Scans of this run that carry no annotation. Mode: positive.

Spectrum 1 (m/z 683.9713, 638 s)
mz        Int.
===================
133.0869  1.000
144.0782  0.736
166.0896  0.472
177.1115  0.413
188.1041  0.273
283.2637  0.277
311.2931  0.306
312.3017  0.277
333.1897  0.440
377.2148  0.292
421.2437  0.194

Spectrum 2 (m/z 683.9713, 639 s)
mz        Int.
===================
124.0850  0.177
133.0851  1.000
144.0768  0.642
166.0893  0.293
177.1114  0.785
188.1027  0.299
221.1392  0.284
283.2631  0.194
311.2951  0.209
333.1879  0.184
341.3444  0.138
377.2166  0.358
421.2401  0.232
422.2381  0.146
463.2539  0.126
657.3695  0.156
680.4460  0.178
680.6158  0.124

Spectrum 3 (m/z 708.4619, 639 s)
mz        Int.
===================
133.0868  0.054
144.0768  0.076
166.0911  0.062
177.1124  0.056
311.2997  0.042
312.2923  0.044
664.4376  0.053
705.4985  0.077
708.4603  1.000

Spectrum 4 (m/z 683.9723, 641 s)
mz        Int.
===================
133.0869  0.730
144.0791  0.745
166.0902  0.396
177.1137  1.000
188.1048  0.286
221.1395  0.257
284.2717  0.350
309.2746  0.299
311.2997  0.299
333.1808  0.308
377.2139  0.291
421.2374  0.294
680.4442  0.270

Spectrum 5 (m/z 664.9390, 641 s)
mz        Int.
===================
133.0864  0.032
144.0774  0.083
166.0910  0.039
177.1137  0.040
210.1146  0.017
297.2784  0.041
375.1909  0.015
377.2192  0.043
421.2480  0.018
569.3162  0.017
657.3615  0.026
661.4796  0.020
663.4384  0.015
664.9399  1.000

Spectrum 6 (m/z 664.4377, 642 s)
mz        Int.
===================
133.0882  0.055
144.0777  0.052
166.0918  0.024
177.1112  0.025
188.1033  0.021
221.1400  0.022
287.1468  0.018
289.1618  0.018
297.2777  0.028
307.2659  0.015
333.1887  0.019
375.1979  0.018
377.2137  0.020
419.2209  0.014
421.2454  0.023
499.2668  0.013
657.3673  0.015
661.4666  0.023
664.4364  1.000

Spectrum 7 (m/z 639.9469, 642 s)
mz        Int.
===================
124.0839  0.201
133.0869  0.830
144.0767  0.782
155.1027  0.182
166.0899  0.674
177.1120  1.000
188.1020  0.340
199.1291  0.185
210.1179  0.188
221.1396  0.354
265.1671  0.205
333.1868  0.519
375.1990  0.165
377.2157  0.343
421.2364  0.389
429.2865  0.187
465.2584  0.162
471.3184  0.278
499.2648  0.190
557.4450  0.198
613.3338  0.401

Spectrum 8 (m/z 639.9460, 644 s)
mz        Int.
===================
117.0905  0.156
124.0849  0.136
133.0868  1.000
144.0772  0.777
166.0892  0.666
177.1126  0.864
188.1034  0.457
221.1360  0.508
253.2941  0.207
289.1643  0.143
333.1888  0.268
375.2018  0.234
377.2148  0.483
419.2176  0.179
421.2397  0.281
457.3195  0.137
499.2683  0.192
613.3469  0.293
637.5961  0.161

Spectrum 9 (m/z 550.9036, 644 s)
mz        Int.
===================
117.0903  0.081
173.1531  0.167
199.1691  0.521
227.2002  0.605
231.1942  0.090
255.2321  1.000
283.2629  0.521
311.2243  0.063
311.2941  0.669
371.2413  0.058

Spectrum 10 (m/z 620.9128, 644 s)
mz        Int.
===================
133.0856  0.045
144.0766  0.045
166.0890  0.019
177.1132  0.052
188.1051  0.029
221.1405  0.021
377.2147  0.024
421.2409  0.022
620.9131  1.000

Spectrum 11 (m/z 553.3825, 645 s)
mz        Int.
===================
115.1126  0.024
173.1541  0.028
199.1703  0.248
200.1726  0.035
227.2010  0.240
228.2030  0.043
255.2331  0.451
256.2354  0.085
283.2633  0.248
284.2662  0.056
311.2949  0.259
312.2971  0.057
431.2592  0.019
553.3811  1.000

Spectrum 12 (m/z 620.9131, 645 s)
mz        Int.
===================
133.0862  0.037
144.0758  0.032
166.0895  0.042
177.1135  0.043
188.1047  0.016
243.1229  0.024
333.1971  0.019
378.2180  0.023
419.2309  0.017
421.2382  0.021
457.3199  0.020
613.3380  0.026
620.9119  1.000

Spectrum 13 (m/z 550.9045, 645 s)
mz        Int.
===================
115.1131  0.125
173.1548  0.346
199.1712  0.621
227.1995  0.478
255.2313  1.000
283.2653  0.637
311.2944  0.844
313.1990  0.072
369.2653  0.083
371.2451  0.072
431.2696  0.063

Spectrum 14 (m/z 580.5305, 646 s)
mz        Int.
===================
227.2011  0.815
228.2049  0.090
253.2164  0.729
254.2196  0.145
255.2330  0.868
256.2353  0.152
281.2493  0.728
282.2508  0.206
283.2645  1.000
284.2680  0.107
309.2789  0.557
310.2826  0.238
397.3241  0.054
537.3075  0.048
580.5310  0.758

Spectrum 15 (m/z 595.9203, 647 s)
mz        Int.
===================
102.0683  0.282
117.0916  0.331
124.0808  0.127
133.0866  1.000
144.0767  0.634
166.0924  0.612
177.1131  0.908
178.1158  0.144
188.1008  0.145
221.1396  0.305
287.1472  0.144
289.1621  0.164
333.1857  0.333
334.1980  0.151
375.2060  0.139
377.2137  0.282
419.2250  0.141
421.2386  0.233
457.3084  0.152
465.2709  0.158
499.3488  0.126
569.3176  0.179

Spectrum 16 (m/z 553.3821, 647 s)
mz        Int.
===================
173.1527  0.027
199.1698  0.230
200.1744  0.030
227.2013  0.201
228.2022  0.036
255.2329  0.411
256.2372  0.079
283.2638  0.211
284.2668  0.059
311.2953  0.317
312.2971  0.069
553.3819  1.000

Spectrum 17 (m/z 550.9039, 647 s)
mz        Int.
===================
115.1113  0.133
117.0901  0.109
173.1543  0.615
175.1358  0.103
199.1697  0.582
227.2005  0.775
255.2321  1.000
283.2643  0.768
311.2188  0.105
311.2950  0.947
371.2368  0.131
487.3305  0.097
543.3841  0.098

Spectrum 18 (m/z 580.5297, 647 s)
mz        Int.
===================
227.2018  0.695
228.2025  0.166
253.2174  1.000
254.2190  0.231
255.2324  0.827
256.2355  0.155
281.2487  0.823
282.2517  0.139
283.2633  0.970
284.2673  0.242
309.2785  0.593
310.2841  0.103
441.3551  0.071
577.8870  0.055
580.5303  0.624

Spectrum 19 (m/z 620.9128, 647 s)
mz        Int.
===================
144.0771  0.087
177.1116  0.105
377.2185  0.087
620.9117  1.000

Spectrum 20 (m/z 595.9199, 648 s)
mz        Int.
===================
117.0912  0.163
133.0870  1.000
134.0937  0.217
144.0762  0.705
155.0985  0.178
166.0909  0.775
175.0971  0.211
177.1130  0.501
210.1202  0.213
221.1365  0.242
243.1243  0.154
255.2365  0.194
333.1872  0.395
377.2155  0.369
421.2387  0.322
567.3073  0.159
569.3120  0.228

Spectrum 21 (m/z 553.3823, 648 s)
mz        Int.
===================
115.1109  0.028
173.1515  0.059
177.1134  0.022
199.1687  0.109
200.1765  0.017
227.2004  0.114
228.2020  0.033
231.1959  0.019
255.2319  0.221
256.2343  0.048
283.2627  0.124
284.2665  0.019
311.2957  0.109
312.2988  0.031
429.2821  0.014
475.2998  0.019
553.3816  1.000

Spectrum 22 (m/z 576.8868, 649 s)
mz        Int.
===================
133.0852  0.075
144.0776  0.041
166.0900  0.041
177.1116  0.043
188.1005  0.041
227.2017  0.041
253.2156  0.137
255.2316  0.073
281.2455  0.120
283.2631  0.180
309.2791  0.074
333.1866  0.018
377.2114  0.034
378.2141  0.019
441.3554  0.030
576.8853  1.000

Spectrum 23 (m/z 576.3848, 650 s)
mz        Int.
===================
133.0857  0.073
144.0767  0.034
166.0889  0.025
177.1125  0.032
188.1027  0.016
199.0979  0.016
221.1414  0.013
227.1991  0.016
253.2168  0.034
255.2316  0.016
281.2502  0.021
283.2631  0.044
309.2756  0.010
333.1853  0.022
334.1992  0.011
375.1971  0.016
377.2126  0.034
378.2202  0.012
399.2713  0.011
421.2359  0.015
441.3565  0.011
464.2511  0.012
481.2656  0.012
525.2883  0.011
569.3146  0.039
570.3140  0.012
576.3839  1.000

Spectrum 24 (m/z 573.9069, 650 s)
mz        Int.
===================
102.0661  0.134
133.0865  1.000
144.0771  0.609
155.0990  0.146
166.0893  0.336
177.1131  0.852
178.1156  0.144
188.1065  0.382
221.1366  0.165
265.1704  0.190
289.1634  0.182
309.1870  0.123
333.1898  0.419
375.2037  0.130
377.2132  0.299
421.2424  0.362
465.2620  0.134
507.2772  0.135
569.3129  0.443
571.4188  0.338

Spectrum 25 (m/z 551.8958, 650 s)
mz        Int.
===================
133.0852  0.597
144.0757  0.322
166.0915  0.500
169.1978  0.174
173.1530  0.260
177.1110  0.583
188.1014  0.195
199.1691  0.585
221.1387  0.258
227.1995  0.600
255.2320  1.000
283.2630  0.548
311.2947  0.453
375.1917  0.170
377.2165  0.307
419.2311  0.166
421.2384  0.207
525.2856  0.227

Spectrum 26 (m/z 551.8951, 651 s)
mz        Int.
===================
102.0672  0.206
131.0710  0.176
133.0866  1.000
144.0761  0.667
166.0906  0.583
177.1137  0.637
188.1015  0.258
199.1716  0.308
221.1376  0.292
227.1997  0.295
255.2313  0.725
283.2604  0.347
311.2951  0.275
333.1900  0.238
377.2161  0.394
378.2123  0.191
421.2418  0.490
455.3305  0.211
525.2851  0.433

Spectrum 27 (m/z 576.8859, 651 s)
mz        Int.
===================
133.0876  0.069
144.0772  0.119
166.0927  0.053
177.1146  0.065
227.2026  0.191
253.2154  0.321
255.2323  0.202
281.2487  0.147
283.2650  0.226
309.2796  0.149
421.2403  0.049
441.3574  0.076
576.8834  1.000

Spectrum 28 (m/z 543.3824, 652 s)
mz        Int.
===================
173.1535  0.895
177.1105  0.737
423.3448  1.000

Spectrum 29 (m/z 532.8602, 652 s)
mz        Int.
===================
102.0649  0.032
133.0848  0.062
144.0763  0.054
166.0911  0.029
177.1131  0.042
221.1390  0.047
265.1659  0.029
331.1680  0.031
377.2196  0.030
421.2441  0.044
525.2886  0.047
532.8600  1.000

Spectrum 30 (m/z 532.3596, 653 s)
mz        Int.
===================
133.0865  0.081
144.0784  0.046
166.0910  0.046
177.1133  0.038
188.1054  0.022
199.0963  0.013
221.1450  0.018
289.1604  0.015
333.1870  0.030
334.1945  0.014
377.2188  0.029
419.2215  0.012
421.2352  0.016
463.2545  0.013
471.3249  0.013
479.2455  0.012
481.2557  0.015
525.2899  0.051
532.3595  1.000

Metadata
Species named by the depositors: Homo sapiens
Mass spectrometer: maXis
Preparation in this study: Dust extracts analysed by reversed-phase LC on a Bruker maXis QTOF, positive mode data-dependent MS/MS, m/z 50-2000, 16 min gradient.
This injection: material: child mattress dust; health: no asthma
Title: Mattress Dust
